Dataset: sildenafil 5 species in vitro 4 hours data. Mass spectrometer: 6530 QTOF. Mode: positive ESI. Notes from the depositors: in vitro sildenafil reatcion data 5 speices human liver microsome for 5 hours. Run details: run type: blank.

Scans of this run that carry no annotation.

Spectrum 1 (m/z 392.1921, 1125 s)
# +++ (> 33 %)
100.0497
# ++ (8–33 %)
201.8901, 101.0442, 136.9328, 161.0672, 191.8111, 248.1481
# + (≤ 8 %)
197.0882, 173.0857, 187.0093, 111.1391, 328.4003, 258.1486, 298.8664, 359.0433, 180.8644

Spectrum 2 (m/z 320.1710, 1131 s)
# +++ (> 33 %)
100.0474
# ++ (8–33 %)
100.9741, 106.0741, 125.0634, 184.8976, 200.0710, 140.9019, 135.0924, 144.9115, 178.1192, 100.9296
# + (≤ 8 %)
202.9231, 109.0873, 141.0068, 141.0395, 220.0973, 125.1448, 170.9085, 218.2488

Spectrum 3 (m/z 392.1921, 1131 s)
# +++ (> 33 %)
100.0471, 123.9599, 181.0564, 216.9002
# ++ (8–33 %)
148.9786, 225.1402, 112.9921, 292.8643, 295.1663, 193.0857, 147.0706, 383.7589, 249.1185
# + (≤ 8 %)
113.0277, 199.9811

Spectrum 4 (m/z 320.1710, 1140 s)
# +++ (> 33 %)
140.9517, 116.0716, 100.0484, 170.0624, 142.0732
# ++ (8–33 %)
220.9185, 146.9273, 128.0281, 140.9923, 202.9080, 232.1598, 176.9111, 221.0223, 114.9977
# + (≤ 8 %)
112.8531, 155.1007, 317.0881, 100.1197, 200.9135, 100.0824, 239.0969, 297.9266, 251.8243

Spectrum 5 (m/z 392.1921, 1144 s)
# +++ (> 33 %)
100.0440, 198.8788, 171.0721, 149.0241, 216.8894, 292.8560
# ++ (8–33 %)
291.8432, 219.2261, 233.7802, 224.8887, 151.0777, 257.9770, 190.0555, 258.0130, 171.1443, 275.0929, 294.8395
# + (≤ 8 %)
173.0405, 353.0807, 173.0653, 264.8698, 137.0445, 293.1442, 233.8247, 123.0690, 315.0017, 107.8977, 182.0238

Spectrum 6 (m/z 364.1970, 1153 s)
# +++ (> 33 %)
158.1027, 107.0494, 147.0716, 215.8625, 186.8977
# ++ (8–33 %)
236.8433, 242.9057, 230.9278, 184.9694, 136.0613, 158.1642, 176.9002, 188.8970, 285.1702, 197.8181, 160.9506
# + (≤ 8 %)
288.8403, 217.9022, 352.7430, 241.0471, 215.9714, 232.0420, 310.0533, 289.0617, 198.8111

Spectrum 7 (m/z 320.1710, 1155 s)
# +++ (> 33 %)
100.0477, 136.0558, 101.0467, 110.9760, 120.9908, 210.9226
# ++ (8–33 %)
179.0315, 186.9017, 134.0914, 150.0587, 317.8536, 160.0463, 148.8992, 195.8683, 202.9117, 161.0139
# + (≤ 8 %)
228.0741, 115.1080, 259.2901, 201.8617, 208.8319

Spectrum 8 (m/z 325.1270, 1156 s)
# +++ (> 33 %)
184.9129, 145.0965, 262.8944
# ++ (8–33 %)
165.0205, 202.8837, 220.9195, 176.8868, 144.9361, 124.9797, 202.9160, 101.0355
# + (≤ 8 %)
246.8854, 123.0783, 220.9677, 184.9789, 200.8990, 206.8165, 270.8934, 282.3273

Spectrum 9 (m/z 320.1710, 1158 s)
# +++ (> 33 %)
100.0537, 143.0249, 109.0488, 221.0492, 111.0451, 125.0605, 218.9778, 124.0583, 236.8692, 109.0800, 220.9201
# ++ (8–33 %)
202.9115, 101.0557, 203.0797, 100.9343, 100.9837, 184.8919, 168.0876, 184.9390, 189.9672, 168.9794
# + (≤ 8 %)
249.2156, 125.1448, 298.2334, 191.8366, 238.7275, 202.9818, 205.9612

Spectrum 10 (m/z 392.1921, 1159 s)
# +++ (> 33 %)
100.0497, 157.0605, 108.0435, 190.9296
# ++ (8–33 %)
213.0495, 294.8420, 379.9243, 200.8899, 185.1133, 157.1272, 145.0956, 121.1039, 213.1062
# + (≤ 8 %)
378.9561, 288.1863, 203.1202, 253.7979, 100.8735, 294.0645, 313.8126, 177.0593, 218.7650, 244.8496, 258.9215, 267.8868, 181.8126

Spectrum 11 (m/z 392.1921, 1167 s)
# +++ (> 33 %)
136.0653, 324.8751, 171.0601
# ++ (8–33 %)
292.8423, 100.0569, 212.8544, 136.1217, 120.0781, 232.8634, 126.0300, 272.7745, 292.8884, 100.0888
# + (≤ 8 %)
335.1787, 289.1208, 143.1080, 157.8992, 174.0262, 179.0140, 362.7520, 105.9490, 346.8798, 336.1844, 375.1212, 179.8036, 249.7513, 340.4070, 102.0797

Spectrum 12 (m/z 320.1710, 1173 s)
# +++ (> 33 %)
100.0463
# ++ (8–33 %)
272.1525, 223.0556, 111.0441, 186.9143, 125.0655
# + (≤ 8 %)
101.0491, 223.1555, 220.9148, 185.0946, 202.9417, 223.1042

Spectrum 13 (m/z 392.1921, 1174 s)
# +++ (> 33 %)
100.0480, 124.0853
# ++ (8–33 %)
184.9238, 198.0170, 294.8525, 193.0455, 202.8335
# + (≤ 8 %)
385.8505, 284.0229

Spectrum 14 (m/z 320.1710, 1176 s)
# +++ (> 33 %)
100.0486, 202.9069, 101.0513, 132.0607, 182.9194
# ++ (8–33 %)
125.0554, 142.0700, 140.0639, 221.8053, 100.1320, 107.0470, 194.8678, 211.1334, 245.9501, 214.8565, 125.0869, 216.8978
# + (≤ 8 %)
258.3145, 292.9868, 128.0691, 131.0992, 253.0871, 268.8715, 260.9520, 198.7788, 149.1209, 182.9878, 315.0424

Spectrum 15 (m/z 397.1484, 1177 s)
# +++ (> 33 %)
157.0461, 316.7934, 177.9528, 310.8227, 127.9490
# ++ (8–33 %)
250.8716, 157.0830, 306.6824, 262.8832, 121.0622, 119.0521, 197.1039, 179.0778
# + (≤ 8 %)
223.0660, 251.8939, 252.9945

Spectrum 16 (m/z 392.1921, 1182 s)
# +++ (> 33 %)
100.0487
# ++ (8–33 %)
100.1111, 101.0449, 195.0400, 109.0959, 161.0903, 153.0456
# + (≤ 8 %)
136.0684, 125.9183, 147.1075, 197.1335, 123.0986

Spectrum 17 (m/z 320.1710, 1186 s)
# +++ (> 33 %)
100.0477, 119.0447, 184.8949, 180.9187
# ++ (8–33 %)
220.9231, 176.9619, 125.0581, 102.9653, 118.0872, 159.9226, 171.0613, 128.9606, 256.7751, 150.8249, 202.9018, 211.0656, 206.2570
# + (≤ 8 %)
119.0975, 149.9895, 204.8208, 186.1412, 235.1656, 100.9432

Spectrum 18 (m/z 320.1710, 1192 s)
# +++ (> 33 %)
100.0498
# ++ (8–33 %)
179.0844, 133.1040, 220.9203, 152.8982, 142.8956, 259.0226, 112.9633
# + (≤ 8 %)
125.0606, 228.8786, 184.9600, 184.9219, 198.9338

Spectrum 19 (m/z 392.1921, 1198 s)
# +++ (> 33 %)
100.0475, 294.8441
# ++ (8–33 %)
293.8367, 214.9469, 112.9880, 105.0669, 173.0722
# + (≤ 8 %)
187.0719, 136.0578, 232.8886, 294.9142, 136.9976

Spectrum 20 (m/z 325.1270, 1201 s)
# +++ (> 33 %)
184.9201, 138.9696, 178.8804, 202.9927, 109.0613, 162.8990, 171.8634, 139.9945, 220.9124
# ++ (8–33 %)
186.9179, 202.9034, 160.8870, 206.1117, 127.0613, 162.9763, 136.0151, 184.9668, 160.9291, 140.0429, 187.0837, 137.1214
# + (≤ 8 %)
178.9544, 120.9853, 163.0019, 257.2939, 317.1917, 310.8400, 182.8871

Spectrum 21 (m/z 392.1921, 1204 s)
# +++ (> 33 %)
100.0488, 219.0531
# ++ (8–33 %)
213.1264, 320.7798, 184.1000, 197.0995, 113.0295, 215.1360, 268.9093, 101.0630, 140.0731, 218.9680, 105.0646, 220.9192, 122.0521
# + (≤ 8 %)
320.8300, 300.1551, 127.0762, 202.9105, 195.8301, 197.2201

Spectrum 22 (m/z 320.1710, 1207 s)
# +++ (> 33 %)
100.0458, 130.9561
# ++ (8–33 %)
151.0730, 125.0567, 158.0181, 166.0742, 202.9113, 198.9250, 220.9151, 101.0456, 173.8901, 176.0007
# + (≤ 8 %)
204.9424, 145.0043, 224.9291, 158.0579, 140.9679, 249.8825

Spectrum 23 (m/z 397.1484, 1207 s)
# +++ (> 33 %)
191.8075, 397.1460, 162.9648, 158.8959, 136.0620, 182.0728, 214.8537, 206.1079, 133.1006
# ++ (8–33 %)
169.1096, 232.8547, 224.8909, 229.9062, 165.1008, 376.7746, 193.8777, 166.0687, 361.7258, 267.8759
# + (≤ 8 %)
108.8512, 389.7409, 191.1141

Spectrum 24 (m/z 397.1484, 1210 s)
# +++ (> 33 %)
149.0920, 326.1241, 232.8723, 175.9720, 198.8972, 155.0589
# ++ (8–33 %)
193.8520, 300.8873, 215.8797, 347.3195, 145.0601, 253.2579, 362.7299, 124.0646, 205.1571, 216.7966, 112.9504, 149.1780, 155.1232, 290.8829, 330.8115
# + (≤ 8 %)
259.7974, 295.3242, 393.8200, 231.7980

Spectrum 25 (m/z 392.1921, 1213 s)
# +++ (> 33 %)
100.0473
# ++ (8–33 %)
214.8496, 150.0561, 156.9002, 229.8729, 277.0761, 278.8762, 159.0207, 212.9033, 220.9341, 214.8942, 135.1194, 119.0845, 100.1169
# + (≤ 8 %)
251.8546, 258.8508, 319.9379, 150.0977, 257.1559, 136.0609, 286.1488, 136.1079, 317.7307, 142.8855, 268.7322, 323.1310, 196.0855, 383.6864

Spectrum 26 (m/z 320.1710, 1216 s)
# +++ (> 33 %)
100.0480, 202.9057, 215.8557, 125.0557, 160.8948, 188.9234, 175.1120
# ++ (8–33 %)
179.0816, 113.9026, 116.9986, 170.9964, 118.0794, 220.9178, 179.1065, 182.9439, 212.8639, 167.0561, 179.9467, 215.9209, 175.1473, 194.9564, 256.8413
# + (≤ 8 %)
311.0727, 203.0942, 196.8625, 156.8953, 131.9461, 248.7255

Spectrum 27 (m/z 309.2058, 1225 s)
# +++ (> 33 %)
202.9046, 192.0033, 154.8891, 184.8967
# ++ (8–33 %)
118.9201, 140.9999, 186.9110, 150.9581, 192.0596
# + (≤ 8 %)
186.9454, 202.9979, 154.9867, 225.8488, 137.0412

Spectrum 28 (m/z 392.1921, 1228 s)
# +++ (> 33 %)
100.0484, 105.0657
# ++ (8–33 %)
101.0519, 232.8546, 178.9066, 232.8862, 181.0648, 152.1453, 228.9005, 174.9395
# + (≤ 8 %)
141.0493, 300.3727, 105.1276, 292.8297, 379.7811, 230.9516, 336.1349, 284.7274, 351.1579, 158.1167, 324.7485, 324.9049, 166.0589, 181.1327, 219.8162, 299.8272, 133.9460, 267.9804

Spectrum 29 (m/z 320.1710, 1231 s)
# +++ (> 33 %)
100.0455, 144.0758, 101.0496, 154.9855, 105.0704
# ++ (8–33 %)
202.9128, 174.1021, 220.9126, 171.0662, 178.0783, 186.9275, 174.1454, 120.9667, 125.0584
# + (≤ 8 %)
198.9651, 144.1302, 181.0127, 220.9977, 219.1377, 304.0347, 125.0968, 191.9579, 302.9527

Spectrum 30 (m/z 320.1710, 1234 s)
# +++ (> 33 %)
100.0466, 125.0626, 134.8948, 179.8783, 202.9043, 133.8786
# ++ (8–33 %)
107.9656, 107.0846, 189.1210, 154.8917, 116.9294, 119.0795, 116.9548, 157.2025, 155.0464, 133.9405, 116.9872
# + (≤ 8 %)
156.0342, 111.9429, 128.0464, 301.9505

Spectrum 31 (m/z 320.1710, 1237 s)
# +++ (> 33 %)
100.0461, 125.0565
# ++ (8–33 %)
198.9249, 256.8199, 107.0679, 118.0581, 158.0884, 142.0421, 140.9157, 256.8728, 140.9568, 108.0399
# + (≤ 8 %)
184.9010, 184.9468, 113.9672, 228.8908, 175.0798, 135.0756, 100.0891, 135.0274, 135.1047

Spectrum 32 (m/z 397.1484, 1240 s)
# +++ (> 33 %)
220.9211, 294.8264, 125.0639, 278.8645, 109.0342, 325.1193
# ++ (8–33 %)
225.0169, 121.0629, 221.0242, 135.0938, 278.9081, 342.0248, 123.8607, 225.0496, 287.8075, 313.3480, 125.1384, 265.9415, 152.0514, 336.6555, 341.3052

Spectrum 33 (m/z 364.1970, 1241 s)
# +++ (> 33 %)
175.1130, 164.8792, 214.8579, 134.8912, 222.8753, 142.9064, 116.9844, 292.8497, 100.0470
# ++ (8–33 %)
215.8668, 123.0930, 288.1950, 230.8783, 210.9028, 249.1491, 279.0951, 259.7881, 114.9866, 175.1857, 235.1082, 257.2110, 125.1384, 167.1389, 296.1708, 285.0560
# + (≤ 8 %)
117.1501, 119.8358, 143.0258

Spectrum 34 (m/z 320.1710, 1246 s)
# +++ (> 33 %)
152.8966, 183.9090, 184.8937, 160.0805, 125.0430, 101.0516, 178.8613, 146.0142
# ++ (8–33 %)
124.0991, 123.0533, 125.0685, 100.0464, 123.0806, 142.9469
# + (≤ 8 %)
100.9569, 202.9092, 222.8908, 251.0150, 259.3270, 171.8806, 159.0956, 158.8589, 305.1537, 146.0540, 167.9614, 130.1015, 100.8536, 202.8361

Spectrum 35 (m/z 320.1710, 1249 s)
# +++ (> 33 %)
100.0472
# ++ (8–33 %)
249.0921, 134.8893, 220.9145, 140.9126, 125.0561, 122.9395
# + (≤ 8 %)
162.0921, 210.8814, 153.1674, 146.0195

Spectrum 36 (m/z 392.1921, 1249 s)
# +++ (> 33 %)
100.0472, 140.9541, 145.9330, 123.0475
# ++ (8–33 %)
284.1268, 151.1172, 294.8626, 218.8670, 103.0282, 101.0699, 170.0539
# + (≤ 8 %)
297.9006, 387.7685, 355.3000, 200.9072, 123.1164, 147.1492, 207.0223, 384.6850, 117.1377, 232.8727, 105.0917, 119.8859, 182.1987, 356.4015

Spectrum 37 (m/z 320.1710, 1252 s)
# +++ (> 33 %)
100.0458, 202.9098, 162.0635
# ++ (8–33 %)
122.9480, 132.9389, 220.9229, 125.0155, 172.9348, 100.9616, 170.9849, 256.8257, 261.1370, 184.9172, 122.9891, 132.9937, 113.1137
# + (≤ 8 %)
111.0436, 101.0556, 113.0128, 203.2303, 216.8306, 315.9681, 191.8605, 177.8054, 140.9724, 179.9110, 318.3636

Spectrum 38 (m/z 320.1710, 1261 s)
# +++ (> 33 %)
100.0468, 123.0747
# ++ (8–33 %)
202.9105, 126.0638, 203.0479, 220.9146, 134.8909, 144.9130, 125.0554, 162.8454, 100.1340, 121.0940, 244.8844
# + (≤ 8 %)
250.1311, 183.1040, 168.8918, 100.8572, 176.9061, 144.0958, 229.2687, 245.8988

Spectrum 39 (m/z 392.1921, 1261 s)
# +++ (> 33 %)
100.0460, 109.0649, 101.0422
# ++ (8–33 %)
225.1199, 182.0758, 264.1094, 257.8311, 100.9722, 152.9480, 135.1130, 133.0621
# + (≤ 8 %)
187.1071, 274.8461, 129.0310, 357.2777, 275.9193, 122.9896, 171.1440, 332.1038, 229.8932, 382.7657, 340.3541

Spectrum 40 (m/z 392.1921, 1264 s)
# +++ (> 33 %)
100.0464
# ++ (8–33 %)
136.9315, 175.8985, 135.0376, 262.8881, 216.9000, 165.0974, 173.0497, 282.8941, 313.1645
# + (≤ 8 %)
294.8600

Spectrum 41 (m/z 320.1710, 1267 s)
# +++ (> 33 %)
202.9066, 100.0476, 198.9294
# ++ (8–33 %)
142.9392, 122.9361, 145.0258, 222.8464, 231.8842, 100.0209, 114.9911, 156.8951
# + (≤ 8 %)
212.8532, 201.8484, 245.7283, 202.9839, 156.9316

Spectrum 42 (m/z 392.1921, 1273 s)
# +++ (> 33 %)
100.0438, 149.0089, 119.0294, 113.8699, 303.0320
# ++ (8–33 %)
212.0786, 159.0855, 108.0384, 136.0736, 260.9059, 101.0565, 102.0769, 178.8751, 188.8648, 299.9547, 274.8274, 325.9359
# + (≤ 8 %)
343.6684, 149.0859, 175.0623, 259.1104, 124.8873, 315.3166, 182.1524, 362.8825, 343.7048, 231.7892, 261.0909

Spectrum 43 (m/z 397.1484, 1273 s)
# +++ (> 33 %)
143.0333, 107.0823, 123.0692
# ++ (8–33 %)
277.8089, 202.9004, 211.0987, 112.0589, 116.9200, 182.8943, 163.0282, 161.1349, 266.9266
# + (≤ 8 %)
124.0477, 116.9627, 143.1770, 263.9375, 241.7423, 128.9581, 254.8680, 231.1187, 326.0289, 103.1408, 184.7965, 211.1445

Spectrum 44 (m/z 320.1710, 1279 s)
# +++ (> 33 %)
100.0460, 202.9015
# ++ (8–33 %)
107.0813, 177.9552, 128.9185
# + (≤ 8 %)
203.8844, 186.1289, 103.0362, 155.0829, 220.9379, 184.9112, 118.0938, 275.0647, 147.1422

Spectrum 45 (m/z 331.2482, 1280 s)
# +++ (> 33 %)
109.0997, 133.1066, 107.0861, 105.0679, 117.0677, 106.0715, 135.1197, 121.0965
# ++ (8–33 %)
210.1239, 162.9060, 157.0922, 121.0684, 188.0642, 147.1028, 230.8626, 120.0948, 142.9421, 115.0186, 111.0759, 198.9138, 131.0820, 105.1183, 104.9687, 192.1079, 129.0709, 203.8944, 192.8316, 130.0701

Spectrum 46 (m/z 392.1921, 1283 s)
# +++ (> 33 %)
100.0482
# ++ (8–33 %)
131.0817, 237.1099, 164.0977, 144.0867, 274.8232, 221.1360, 158.8847, 234.0948, 103.0652, 233.2478, 164.1312, 137.0629
# + (≤ 8 %)
205.0034, 136.9926, 156.8978, 144.1187, 170.1870, 357.8190, 328.1510

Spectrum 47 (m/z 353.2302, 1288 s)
# +++ (> 33 %)
115.0289, 125.0630, 160.1144, 197.0736, 157.0650, 207.0824, 262.8774, 225.0910, 220.9219, 202.9085, 239.1188, 120.8921, 168.0735, 129.0440, 152.0694, 191.0783, 172.0782
# ++ (8–33 %)
167.0577, 197.9795, 276.1680, 155.0643, 228.1365, 225.1246, 101.0121, 165.0363, 225.1958, 205.2219, 279.2862

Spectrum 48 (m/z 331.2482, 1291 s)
# +++ (> 33 %)
107.0841, 105.0688, 109.1021, 106.0726, 119.0832
# ++ (8–33 %)
145.1004, 110.1038, 121.1026, 133.1006, 115.0120, 202.9089, 214.8476, 125.0905, 109.9121, 108.0900, 302.1561, 215.8551, 173.1286
# + (≤ 8 %)
142.0768, 109.0679, 132.0782, 129.0657, 137.0896, 120.0862, 226.8952, 147.1214, 144.9100, 120.1033

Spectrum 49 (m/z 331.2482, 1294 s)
# +++ (> 33 %)
107.0831, 121.1013, 105.0693, 119.0821
# ++ (8–33 %)
172.0816, 110.1087, 226.0533, 140.1104, 106.0714, 109.0992, 122.1060, 145.1022, 139.1090, 115.0556, 129.0738, 156.8623, 152.1077, 136.1219, 117.0753, 151.1122, 133.1013, 134.8768, 294.0859, 163.1278, 111.1066
# + (≤ 8 %)
156.8979, 120.0917, 130.9092

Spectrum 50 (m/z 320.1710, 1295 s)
# +++ (> 33 %)
100.0476, 125.0589, 171.0624, 105.0704
# ++ (8–33 %)
119.0276, 101.0481, 147.0684, 112.9912, 144.9040, 123.0420, 120.9475, 100.0855, 106.0872
# + (≤ 8 %)
187.9198, 100.1169, 125.1086, 253.7178, 283.2997, 286.8517

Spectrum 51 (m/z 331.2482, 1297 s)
# +++ (> 33 %)
119.0834, 109.0994, 121.1009, 105.0718, 137.0963, 106.0713
# ++ (8–33 %)
107.0863, 131.0839, 152.9039, 122.1009, 140.9267, 111.0848, 130.0746, 117.0774, 113.0898, 133.0886, 129.0658, 139.1039, 157.0996, 166.9333, 108.0845, 151.1176, 161.0920, 114.8968, 174.9532, 269.0375, 135.0781, 110.1113
